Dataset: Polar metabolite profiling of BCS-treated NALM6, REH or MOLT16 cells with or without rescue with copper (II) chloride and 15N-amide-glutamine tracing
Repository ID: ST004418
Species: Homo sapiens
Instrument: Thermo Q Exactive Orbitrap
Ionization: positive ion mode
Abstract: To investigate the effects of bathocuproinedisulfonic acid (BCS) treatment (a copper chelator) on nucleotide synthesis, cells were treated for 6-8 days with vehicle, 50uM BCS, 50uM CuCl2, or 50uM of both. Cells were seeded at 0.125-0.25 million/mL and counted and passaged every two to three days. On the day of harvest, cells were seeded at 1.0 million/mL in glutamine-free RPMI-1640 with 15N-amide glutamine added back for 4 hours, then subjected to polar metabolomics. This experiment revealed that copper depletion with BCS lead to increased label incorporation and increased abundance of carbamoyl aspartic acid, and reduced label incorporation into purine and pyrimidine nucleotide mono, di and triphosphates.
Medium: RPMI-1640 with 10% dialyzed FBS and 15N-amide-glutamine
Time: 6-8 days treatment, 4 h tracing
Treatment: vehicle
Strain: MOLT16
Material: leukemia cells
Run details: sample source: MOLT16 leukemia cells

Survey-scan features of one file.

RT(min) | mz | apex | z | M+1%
6.11 | 124.087 | 5.3e7 | 1 | 7
6.16 | 188.071 | 2.4e6 | - | -
6.19 | 205.097 | 1.8e6 | - | -
6.26 | 156.072 | 1.7e7 | - | -
6.26 | 120.066 | 1.2e7 | - | -
6.26 | 138.049 | 5.6e6 | - | -
6.26 | 203.103 | 3.6e6 | 1 | 9
6.26 | 133.032 | 3.2e6 | 1 | 5
6.28 | 150.059 | 8.7e6 | 1 | 6
6.28 | 192.051 | 1.1e6 | 1 | 6
6.31 | 85.076 | 1.2e7 | 1 | 4
6.31 | 90.055 | 1.6e6 | - | -
6.33 | 126.103 | 2.8e6 | 1 | 7
6.33 | 112.087 | 2.0e6 | - | -
6.33 | 153.114 | 1.9e6 | 1 | 8
6.33 | 151.098 | 1.8e6 | 1 | 8
6.33 | 103.087 | 1.4e6 | - | -
6.36 | 120.066 | 1.2e7 | - | -
6.36 | 122.072 | 1.3e6 | 1 | 10
6.45 | 222.097 | 2.3e6 | 1 | 9
6.48 | 102.055 | 1.5e7 | 1 | 4
6.50 | 159.077 | 2.4e6 | 1 | 7
6.53 | 141.066 | 3.1e6 | 1 | 7
6.55 | 214.071 | 1.1e6 | 1 | 9
6.57 | 102.055 | 1.3e7 | - | -
6.57 | 232.081 | 1.4e6 | - | -
6.65 | 140.082 | 1.8e6 | - | -
6.65 | 101.071 | 1.8e6 | - | -
6.72 | 418.960 | 4.1e6 | - | -
6.72 | 814.930 | 3.6e6 | - | -
6.77 | 120.066 | 6.3e6 | - | -
6.77 | 217.045 | 1.1e6 | - | -
6.79 | 815.933 | 1.3e6 | 1 | 67
6.89 | 124.087 | 3.9e7 | - | -
7.01 | 124.100 | 2.4e6 | - | -
7.04 | 158.154 | 1.9e6 | 1 | 9
7.06 | 120.066 | 2.2e7 | 1 | 5
7.11 | 116.071 | 2.0e7 | - | -
7.11 | 118.086 | 4.0e6 | - | -
7.11 | 124.100 | 3.0e6 | - | -
7.13 | 122.084 | 5.1e6 | - | -
7.16 | 197.001 | 1.2e6 | 1 | 7
7.18 | 165.051 | 1.1e6 | - | -
7.23 | 287.086 | 3.5e6 | 1 | 13
7.26 | 157.061 | 1.3e7 | 1 | 7
7.26 | 257.076 | 1.2e7 | 1 | 10
7.26 | 139.050 | 5.9e6 | 1 | 5
7.26 | 192.051 | 3.9e6 | 1 | 6
7.26 | 276.070 | 2.5e6 | 1 | 11
7.26 | 245.076 | 2.3e6 | 1 | 11
7.26 | 127.050 | 2.3e6 | - | -
7.26 | 256.092 | 2.2e6 | 1 | 10
7.26 | 273.071 | 1.8e6 | 1 | 6
7.26 | 305.097 | 1.7e6 | 1 | 13
7.26 | 282.082 | 1.7e6 | - | -
7.26 | 433.108 | 1.7e6 | 1 | 19
7.26 | 358.123 | 1.1e6 | 1 | 15
7.28 | 275.087 | 1.1e7 | 1 | 10
7.28 | 387.102 | 3.7e6 | 1 | 18
7.28 | 303.081 | 2.7e6 | 1 | 12
7.31 | 116.071 | 6.9e7 | 1 | 6
7.31 | 122.085 | 2.0e7 | - | -
7.31 | 70.065 | 1.7e6 | 1 | 8
7.31 | 202.071 | 1.3e6 | - | -
7.33 | 185.092 | 7.4e6 | 1 | 10
7.33 | 191.103 | 5.8e6 | - | -
7.33 | 418.960 | 3.7e6 | - | -
7.33 | 814.931 | 3.6e6 | 1 | 35
7.33 | 112.087 | 3.5e6 | - | -
7.33 | 203.103 | 3.3e6 | - | -
7.33 | 247.092 | 3.2e6 | - | -
7.33 | 140.082 | 2.7e6 | - | -
7.33 | 151.098 | 2.6e6 | - | -
7.33 | 101.071 | 2.5e6 | - | -
7.33 | 137.082 | 2.3e6 | - | -
7.33 | 167.082 | 2.3e6 | 1 | 9
7.33 | 217.082 | 1.9e6 | - | -
7.33 | 136.087 | 1.7e6 | - | -
7.33 | 293.097 | 1.7e6 | - | -
7.33 | 309.064 | 1.7e6 | 1 | 21
7.33 | 125.071 | 1.6e6 | - | -
7.33 | 161.092 | 1.6e6 | - | -
7.33 | 221.113 | 1.5e6 | - | -
7.33 | 154.098 | 1.5e6 | - | -
7.33 | 306.081 | 1.4e6 | 1 | 11
7.33 | 231.097 | 1.4e6 | - | -
7.33 | 229.082 | 1.4e6 | - | -
7.33 | 249.108 | 1.4e6 | - | -
7.33 | 126.066 | 1.3e6 | - | -
7.33 | 201.087 | 1.3e6 | - | -
7.33 | 97.076 | 1.3e6 | - | -
7.33 | 169.109 | 1.2e6 | - | -
7.33 | 367.004 | 1.1e6 | - | -
7.33 | 155.093 | 1.1e6 | - | -
7.33 | 155.082 | 1.1e6 | - | -
7.33 | 132.102 | 1.1e6 | - | -
7.35 | 85.076 | 7.4e6 | - | -
7.35 | 284.069 | 4.9e6 | - | -
7.38 | 173.056 | 1.1e6 | - | -
7.40 | 378.138 | 3.2e6 | 1 | 16
